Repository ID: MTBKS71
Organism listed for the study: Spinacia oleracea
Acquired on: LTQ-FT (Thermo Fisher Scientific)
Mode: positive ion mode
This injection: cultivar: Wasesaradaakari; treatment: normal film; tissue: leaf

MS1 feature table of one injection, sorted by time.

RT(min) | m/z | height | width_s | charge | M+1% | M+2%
49.89 | 236.184 | 2.3e4 | 11 | - | - | -
49.89 | 811.920 | 1.9e4 | 84 | - | - | -
49.89 | 614.263 | 1.7e4 | 15 | - | - | -
49.89 | 552.837 | 1.3e4 | 10 | - | - | -
49.89 | 502.581 | 1.0e4 | 13 | - | - | -
49.89 | 460.701 | 8.9e3 | 15 | - | - | -
49.93 | 691.059 | 1.4e4 | 23 | - | - | -
49.93 | 1105.679 | 1.4e4 | 17 | - | - | -
49.93 | 789.777 | 1.0e4 | 21 | - | - | -
49.96 | 614.312 | 1.4e4 | 15 | - | - | -
49.96 | 789.822 | 1.1e4 | 19 | - | - | -
49.99 | 350.117 | 1.9e4 | 77 | - | - | -
50.12 | 541.283 | 1.2e4 | 48 | - | - | -
50.12 | 789.809 | 1.1e4 | 13 | - | - | -
50.15 | 311.995 | 1.0e4 | 76 | - | - | -
50.15 | 425.286 | 8.7e3 | 23 | - | - | -
50.18 | 308.001 | 3.1e4 | 8 | - | - | -
50.18 | 614.304 | 1.4e4 | 23 | - | - | -
50.18 | 1083.689 | 1.2e4 | 149 | - | - | -
50.24 | 583.416 | 1.2e4 | 13 | - | - | -
50.24 | 584.419 | 9.6e3 | 9 | - | - | -
50.27 | 614.289 | 1.8e4 | 33 | - | - | -
50.30 | 309.998 | 2.8e4 | 13 | - | - | -
50.43 | 691.085 | 1.6e4 | 9 | - | - | -
50.43 | 789.811 | 1.2e4 | 11 | - | - | -
50.43 | 502.609 | 1.1e4 | 33 | - | - | -
50.43 | 425.288 | 9.2e3 | 7 | - | - | -
50.43 | 921.442 | 9.0e3 | 9 | - | - | -
50.49 | 236.184 | 2.7e4 | 9 | - | - | -
50.52 | 614.276 | 2.0e4 | 11 | - | - | -
50.52 | 552.850 | 1.7e4 | 9 | - | - | -
50.52 | 789.777 | 1.6e4 | 9 | - | - | -
50.52 | 1228.859 | 1.4e4 | 70 | - | - | -
50.52 | 394.896 | 1.3e4 | 7 | - | - | -
50.52 | 502.591 | 1.3e4 | 15 | - | - | -
50.52 | 1253.535 | 1.2e4 | 78 | 1 | 66 | -
50.52 | 425.273 | 1.1e4 | 11 | - | - | -
50.52 | 469.354 | 1.0e4 | 39 | 1 | 39 | -
50.55 | 917.703 | 2.2e4 | 18 | 1 | 65 | 21
50.55 | 502.604 | 1.2e4 | 46 | - | - | -
50.55 | 425.279 | 1.2e4 | 11 | - | - | -
50.55 | 460.718 | 1.2e4 | 20 | - | - | -
50.55 | 921.424 | 1.1e4 | 39 | - | - | -
50.55 | 368.578 | 9.2e3 | 31 | - | - | -
50.55 | 666.605 | 9.2e3 | 11 | 1 | 35 | -
50.55 | 599.505 | 9.0e3 | 14 | - | - | -
50.55 | 382.030 | 9.0e3 | 59 | - | - | -
50.58 | 691.075 | 1.9e4 | 33 | - | - | -
50.58 | 552.860 | 1.6e4 | 20 | - | - | -
50.58 | 789.797 | 1.5e4 | 42 | - | - | -
50.58 | 618.430 | 1.4e4 | 9 | - | - | -
50.58 | 1105.697 | 1.2e4 | 29 | - | - | -
50.58 | 1382.107 | 1.2e4 | 92 | - | - | -
50.58 | 601.427 | 1.1e4 | 11 | - | - | -
50.58 | 460.723 | 1.1e4 | 33 | - | - | -
50.58 | 607.267 | 1.0e4 | 86 | - | - | -
50.61 | 425.284 | 1.3e4 | 11 | - | - | -
50.61 | 394.908 | 1.2e4 | 20 | - | - | -
50.61 | 716.231 | 1.1e4 | 20 | - | - | -
50.61 | 378.030 | 9.0e3 | 59 | - | - | -
50.67 | 702.215 | 2.8e4 | 24 | 1 | 45 | -
50.67 | 667.178 | 1.3e4 | 25 | - | - | -
50.67 | 691.054 | 1.1e4 | 13 | - | - | -
50.67 | 614.269 | 1.0e4 | 20 | - | - | -
50.73 | 541.282 | 1.3e4 | 22 | - | - | -
50.73 | 1229.863 | 1.2e4 | 75 | - | - | -
50.79 | 614.307 | 1.6e4 | 16 | - | - | -
50.79 | 1105.723 | 1.0e4 | 13 | - | - | -
50.79 | 502.619 | 9.6e3 | 13 | - | - | -
50.82 | 920.773 | 9.2e3 | 58 | - | - | -
50.85 | 794.581 | 1.7e4 | 29 | 1 | 72 | -
50.85 | 789.781 | 1.4e4 | 27 | - | - | -
50.88 | 921.403 | 9.4e3 | 14 | - | - | -
50.91 | 615.500 | 1.2e4 | 36 | 1 | 50 | -
50.97 | 425.290 | 8.7e3 | 20 | - | - | -
51.01 | 789.819 | 1.0e4 | 13 | - | - | -
51.03 | 691.055 | 1.4e4 | 7 | - | - | -
51.03 | 381.036 | 9.6e3 | 34 | - | - | -
51.06 | 309.998 | 3.2e4 | 14 | - | - | -
51.09 | 202.434 | 1.3e4 | 8 | - | - | -
51.09 | 303.646 | 1.2e4 | 5 | - | - | -
51.09 | 502.611 | 1.0e4 | 15 | - | - | -
51.09 | 599.411 | 1.0e4 | 14 | 1 | 47 | -
51.11 | 617.422 | 2.2e4 | 13 | - | - | -
51.11 | 601.427 | 2.1e4 | 10 | 1 | 39 | -
51.11 | 618.430 | 2.0e4 | 13 | - | - | -
51.11 | 635.432 | 9.7e3 | 13 | - | - | -
51.14 | 1105.712 | 1.4e4 | 14 | - | - | -
51.17 | 610.302 | 1.9e4 | 6 | - | - | -
51.19 | 502.600 | 1.2e4 | 15 | - | - | -
51.22 | 614.277 | 2.5e4 | 11 | - | - | -
51.22 | 1105.676 | 2.1e4 | 13 | - | - | -
51.22 | 394.893 | 1.4e4 | 12 | - | - | -
51.22 | 425.268 | 1.4e4 | 8 | - | - | -
51.22 | 460.714 | 1.3e4 | 17 | - | - | -
51.22 | 502.587 | 1.3e4 | 13 | - | - | -
51.22 | 460.707 | 1.2e4 | 11 | - | - | -
51.22 | 368.571 | 1.1e4 | 10 | - | - | -
51.22 | 789.764 | 8.6e3 | 8 | - | - | -
51.25 | 202.769 | 3.0e4 | 11 | - | - | -
51.25 | 540.614 | 2.4e4 | 23 | - | - | -
51.25 | 789.784 | 2.0e4 | 22 | - | - | -
51.25 | 394.898 | 1.6e4 | 13 | - | - | -
51.25 | 732.565 | 1.1e4 | 21 | - | - | -
51.25 | 1103.142 | 8.7e3 | 25 | - | - | -
51.27 | 1216.573 | 2.7e4 | 33 | - | - | -
51.30 | 614.293 | 2.3e4 | 13 | - | - | -
51.30 | 691.078 | 2.3e4 | 13 | - | - | -
51.30 | 552.866 | 2.0e4 | 10 | - | - | -
51.30 | 394.906 | 1.6e4 | 23 | - | - | -
51.30 | 425.282 | 1.6e4 | 21 | - | - | -
51.30 | 460.721 | 1.5e4 | 13 | - | - | -
51.30 | 350.118 | 1.4e4 | 17 | - | - | -
51.30 | 502.605 | 1.4e4 | 8 | - | - | -
51.30 | 368.579 | 1.0e4 | 21 | - | - | -
51.30 | 1486.034 | 1.0e4 | 22 | 1 | 111 | -
51.33 | 841.468 | 3.3e4 | 23 | 1 | 51 | 17
51.33 | 655.278 | 2.6e4 | 18 | 1 | 43 | -
51.33 | 394.901 | 1.2e4 | 16 | - | - | -
51.33 | 1105.692 | 1.2e4 | 7 | - | - | -
51.33 | 552.843 | 1.1e4 | 15 | - | - | -
51.33 | 1213.512 | 9.2e3 | 15 | 1 | 72 | -
51.33 | 623.288 | 9.1e3 | 18 | - | - | -
51.33 | 716.569 | 8.6e3 | 13 | - | - | -
51.36 | 614.283 | 2.1e4 | 9 | - | - | -
51.36 | 552.852 | 2.0e4 | 17 | - | - | -
51.36 | 639.283 | 1.5e4 | 20 | 1 | 45 | -
51.36 | 425.275 | 1.3e4 | 22 | - | - | -
51.36 | 502.595 | 1.3e4 | 22 | - | - | -
51.36 | 614.267 | 1.2e4 | 20 | - | - | -
51.36 | 202.430 | 1.1e4 | 17 | - | - | -
51.39 | 610.303 | 2.3e4 | 21 | 1 | 19 | -
51.39 | 202.433 | 1.4e4 | 20 | - | - | -
51.39 | 607.262 | 1.3e4 | 25 | 1 | 47 | -
51.39 | 541.283 | 1.1e4 | 18 | - | - | -
51.42 | 614.306 | 3.2e4 | 12 | - | - | -
51.42 | 691.097 | 3.0e4 | 14 | - | - | -
51.42 | 789.820 | 2.4e4 | 15 | - | - | -
51.42 | 425.291 | 2.0e4 | 14 | - | - | -
51.42 | 502.621 | 1.9e4 | 7 | - | - | -
51.42 | 1191.741 | 1.4e4 | 23 | 1 | 71 | -
51.42 | 368.589 | 1.3e4 | 11 | - | - | -
51.42 | 1193.019 | 1.2e4 | 36 | 1 | 45 | -
51.42 | 1217.576 | 1.1e4 | 23 | - | - | -
51.45 | 394.918 | 1.9e4 | 7 | - | - | -
51.45 | 460.736 | 1.8e4 | 18 | - | - | -
51.45 | 614.319 | 1.7e4 | 8 | - | - | -
51.45 | 425.298 | 1.3e4 | 6 | - | - | -
51.47 | 552.872 | 2.1e4 | 20 | - | - | -
51.47 | 1105.726 | 1.6e4 | 8 | - | - | -
51.47 | 552.888 | 1.3e4 | 8 | - | - | -
51.47 | 1102.643 | 1.3e4 | 40 | 1 | 63 | -
51.47 | 304.152 | 1.1e4 | 13 | - | - | -
51.50 | 691.088 | 2.9e4 | 15 | - | - | -
51.50 | 789.807 | 2.3e4 | 13 | - | - | -
51.50 | 880.733 | 1.6e4 | 18 | 1 | 43 | -
51.50 | 394.912 | 1.5e4 | 14 | - | - | -
51.50 | 502.612 | 1.5e4 | 14 | - | - | -
51.50 | 381.036 | 1.0e4 | 37 | - | - | -
51.52 | 308.001 | 3.1e4 | 10 | - | - | -
51.52 | 567.442 | 1.7e4 | 29 | 1 | 44 | -
51.52 | 586.456 | 1.6e4 | 28 | - | - | -
51.55 | 691.077 | 2.0e4 | 17 | - | - | -
51.55 | 602.431 | 1.1e4 | 16 | - | - | -
51.58 | 619.438 | 2.3e4 | 19 | 1 | 52 | -
51.58 | 617.422 | 1.8e4 | 17 | 1 | 31 | -
51.60 | 460.728 | 1.3e4 | 16 | - | - | -
51.63 | 601.427 | 2.2e4 | 17 | - | - | -
51.63 | 1193.729 | 1.8e4 | 36 | 1 | 63 | -
51.63 | 614.276 | 1.4e4 | 8 | - | - | -
51.63 | 618.431 | 1.2e4 | 21 | - | - | -
51.63 | 691.056 | 1.2e4 | 13 | - | - | -
51.63 | 460.713 | 9.6e3 | 26 | - | - | -
51.66 | 1103.141 | 1.1e4 | 21 | 1 | 32 | -
51.66 | 394.907 | 1.0e4 | 14 | - | - | -
51.66 | 1192.016 | 9.8e3 | 37 | - | - | -
51.66 | 609.266 | 9.6e3 | 129 | - | - | -
51.68 | 789.795 | 1.9e4 | 8 | - | - | -
51.68 | 552.861 | 1.7e4 | 17 | - | - | -
51.68 | 611.289 | 1.6e4 | 134 | - | - | -
51.68 | 502.603 | 1.2e4 | 14 | - | - | -
51.68 | 1382.105 | 1.2e4 | 11 | - | - | -
51.68 | 425.280 | 1.1e4 | 14 | - | - | -
51.71 | 236.184 | 2.7e4 | 14 | - | - | -
51.74 | 1126.692 | 2.8e4 | 274 | - | - | -
51.74 | 691.092 | 1.9e4 | 11 | - | - | -
51.74 | 789.821 | 1.4e4 | 10 | - | - | -
51.74 | 552.878 | 1.4e4 | 10 | - | - | -
51.74 | 502.617 | 1.0e4 | 10 | - | - | -
51.74 | 425.297 | 8.6e3 | 8 | - | - | -
51.84 | 502.598 | 8.8e3 | 16 | - | - | -
51.87 | 691.066 | 1.7e4 | 17 | - | - | -
51.87 | 614.283 | 1.3e4 | 8 | - | - | -
51.87 | 757.527 | 1.1e4 | 18 | 1 | 62 | -
51.87 | 394.901 | 9.7e3 | 18 | - | - | -
51.90 | 691.051 | 1.0e4 | 7 | - | - | -
51.90 | 552.844 | 1.0e4 | 5 | - | - | -
51.90 | 614.268 | 9.8e3 | 5 | - | - | -
51.92 | 792.564 | 1.7e4 | 20 | 1 | 47 | -
51.92 | 552.834 | 1.4e4 | 10 | - | - | -
